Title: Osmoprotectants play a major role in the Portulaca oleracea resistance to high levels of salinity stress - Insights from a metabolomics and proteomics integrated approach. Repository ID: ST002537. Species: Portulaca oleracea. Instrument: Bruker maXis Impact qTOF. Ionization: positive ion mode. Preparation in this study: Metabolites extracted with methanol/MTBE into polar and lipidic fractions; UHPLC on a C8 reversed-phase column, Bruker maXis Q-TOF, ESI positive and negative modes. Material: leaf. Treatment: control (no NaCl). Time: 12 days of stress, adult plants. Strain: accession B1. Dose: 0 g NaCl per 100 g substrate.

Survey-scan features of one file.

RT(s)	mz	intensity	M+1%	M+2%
1133	299.163	8.6e2	-	-
1133	513.843	7.8e2	-	-
1134	623.033	1.0e3	-	-
1134	507.856	8.0e2	-	-
1136	345.134	1.4e3	-	-
1136	322.916	1.1e3	-	-
1136	371.230	1.0e3	-	-
1136	485.813	9.5e2	-	-
1136	300.204	9.2e2	-	-
1136	725.568	7.9e2	-	-
1137	473.831	8.6e2	-	-
1138	381.299	8.6e2	-	-
1139	294.880	1.5e3	-	-
1140	586.360	1.2e3	-	-
1143	586.360	1.2e3	-	-
1143	482.407	8.2e2	-	-
1143	404.824	8.1e2	-	-
1144	477.825	8.0e2	-	-
1145	316.871	8.4e2	-	-
1147	372.320	1.0e3	-	-
1147	310.202	8.5e2	-	-
1149	473.830	1.1e3	-	-
1150	453.787	1.7e3	-	-
1150	469.801	1.5e3	-	-
1150	923.016	1.0e3	-	-
1150	503.824	9.4e2	-	-
1150	521.775	1.4e3	-	-
1150	297.880	1.4e3	-	-
1150	485.815	1.4e3	-	-
1151	558.251	9.2e2	-	-
1152	468.391	7.9e2	-	-
1152	345.136	1.2e3	-	-
1152	325.203	8.9e2	-	-
1152	711.550	8.4e2	-	-
1153	586.360	9.5e2	-	-
1153	362.867	1.4e3	-	-
1155	297.244	9.2e2	-	-
1156	306.895	8.9e2	-	-
1158	362.161	8.7e2	-	-
1159	558.249	8.7e2	-	-
1159	371.229	9.4e2	-	-
1159	299.163	9.0e2	-	-
1160	468.391	8.4e2	-	-
1161	959.967	8.0e2	-	-
1161	344.229	1.3e3	-	-
1162	362.927	1.1e3	-	-
1162	294.880	1.1e3	-	-
1162	492.838	8.1e2	-	-
1162	315.157	1.1e3	-	-
1163	424.898	1.2e3	-	-
1163	297.880	1.0e3	-	-
1163	327.080	9.9e2	-	-
1163	531.855	9.7e2	-	-
1164	297.243	1.1e3	-	-
1165	353.267	9.2e2	-	-
1166	524.865	8.2e2	-	-
1166	362.161	7.9e2	-	-
1167	306.143	1.3e3	-	-
1167	300.897	1.1e3	-	-
1169	586.361	8.0e2	-	-
1169	473.831	9.4e2	-	-
1170	306.853	8.8e2	-	-
1172	531.854	9.3e2	-	-
1172	526.433	8.7e2	-	-
1172	297.879	8.0e2	-	-
1173	299.259	1.2e3	-	-
1173	438.381	8.5e2	-	-
1174	345.136	1.0e3	-	-
1175	299.164	8.4e2	-	-
1176	353.268	1.3e3	-	-
1176	558.251	1.2e3	-	-
1176	297.243	1.2e3	-	-
1176	441.300	1.0e3	-	-
1176	725.568	8.0e2	-	-
1177	616.255	9.7e2	-	-
1179	325.203	7.9e2	-	-
1180	324.153	7.8e2	-	-
1181	492.840	8.1e2	-	-
1183	398.899	8.3e2	-	-
1183	371.230	1.1e3	-	-
1183	350.895	8.5e2	-	-
1185	397.273	1.3e3	-	-
1185	372.321	1.2e3	-	-
1185	406.331	8.3e2	-	-
1185	289.181	1.2e3	-	-
1185	510.853	9.2e2	-	-
1186	306.143	8.4e2	-	-
1186	623.035	8.3e2	-	-
1187	809.582	8.0e2	-	-
1187	322.918	8.5e2	-	-
1188	325.202	8.5e2	-	-
1188	345.143	8.2e2	-	-
1188	339.347	8.7e2	-	-
1189	359.318	9.7e2	-	-
1189	896.644	9.0e2	-	-
1189	333.050	7.8e2	-	-
1189	297.879	9.8e2	-	-
1189	586.362	7.8e2	-	-
1190	492.842	7.8e2	-	-
1191	372.889	7.8e2	-	-
1191	299.259	1.1e3	-	-
1191	297.244	8.7e2	-	-
1193	452.397	7.9e2	-	-
1194	438.381	9.2e2	-	-
1194	330.177	8.5e2	-	-
1195	468.392	8.4e2	-	-
1195	397.275	8.1e2	-	-
1195	448.352	8.2e2	-	-
1196	322.916	9.6e2	-	-
1197	345.137	1.1e3	-	-
1198	524.868	8.3e2	-	-
1200	809.583	1.1e3	-	-
1201	424.366	9.0e2	-	-
1205	548.402	8.8e2	-	-
